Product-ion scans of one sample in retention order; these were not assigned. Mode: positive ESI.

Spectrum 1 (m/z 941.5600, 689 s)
Abundant (>30%): 896.5607, 897.5713, 898.5648, 897.0611
Low abundance (<10%): 898.0576, 319.6628, 306.7271, 133.1501, 177.8018

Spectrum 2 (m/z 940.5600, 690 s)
Abundant (>30%): 896.5635, 897.5678
Less abundant (10-30%): 897.0588, 898.5764
Low abundance (<10%): 802.8451, 278.1972

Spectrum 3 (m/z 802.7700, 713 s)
Abundant (>30%): 209.0959, 181.1010
Less abundant (10-30%): 210.0998, 226.1225
Low abundance (<10%): 482.9242, 120.0807, 166.0790, 303.1577, 131.0323

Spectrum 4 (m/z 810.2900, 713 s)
Abundant (>30%): 209.0959
Less abundant (10-30%): 181.1006, 210.0993, 226.1221
Low abundance (<10%): 502.8531, 802.2217, 523.2827, 762.5165, 516.1799, 521.8162, 120.0807, 454.7022, 301.7009, 165.0316

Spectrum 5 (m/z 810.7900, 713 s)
Abundant (>30%): 209.0957
Less abundant (10-30%): 181.1010, 226.1226
Low abundance (<10%): 210.0996, 120.0806, 613.5360, 373.7581, 336.2704, 166.0771, 177.9927

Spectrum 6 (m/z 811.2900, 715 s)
Abundant (>30%): 209.0957
Less abundant (10-30%): 181.1007, 226.1221
Low abundance (<10%): 210.1001, 120.0805, 554.2325, 539.0781, 387.7180, 182.1041, 166.0766, 136.0323

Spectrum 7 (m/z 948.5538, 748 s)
Abundant (>30%): 905.0629, 904.5678, 905.5613
Less abundant (10-30%): 875.5235, 906.0648, 869.9993
Low abundance (<10%): 301.1868, 270.9026, 304.3524, 213.8549, 281.8329, 177.8179

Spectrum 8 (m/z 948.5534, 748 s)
Abundant (>30%): 904.5667, 905.5684, 906.0585, 905.0636
Less abundant (10-30%): 876.0238, 482.0491
Low abundance (<10%): 616.3984, 502.6584, 260.9323, 237.0442, 137.1552

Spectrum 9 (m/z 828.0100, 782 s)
Abundant (>30%): 223.1693, 183.1372, 582.3224
Less abundant (10-30%): 123.0807, 394.2132, 793.2773, 808.4783, 755.1402, 149.1321, 121.1009, 335.7314, 191.1424, 205.0164, 163.1486, 167.0331, 203.1421, 165.1269, 155.1070

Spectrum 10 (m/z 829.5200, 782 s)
Abundant (>30%): 223.1689
Less abundant (10-30%): 183.1382, 807.4830, 582.3168, 263.2025, 504.5757, 165.1281, 123.0798, 214.2685, 121.1006, 195.9051, 181.9170
Low abundance (<10%): 123.1277

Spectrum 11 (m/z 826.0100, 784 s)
Abundant (>30%): 223.1692, 183.1379
Less abundant (10-30%): 191.1427, 194.0214

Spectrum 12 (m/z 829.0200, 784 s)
Abundant (>30%): 223.1690, 183.1375
Less abundant (10-30%): 582.3169, 267.2320, 224.1725, 123.0805, 582.7791, 263.1995, 312.1415, 151.1120, 202.1652, 135.1167, 146.9486
Low abundance (<10%): 132.1709

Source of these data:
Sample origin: Theonella swinhoei
Acquired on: Q Exactive
Study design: Extracts of Theonella swinhoei (white chemotype) sponges from Israel and Japan were analysed by LC-MS to study production of theonellamide peptides. Runs cover whole sponge, separated cell fractions and different extraction or acquisition settings.
Preparation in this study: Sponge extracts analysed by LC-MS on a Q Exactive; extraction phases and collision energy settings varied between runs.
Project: Theonella swinhoei (white chemotype)
MassIVE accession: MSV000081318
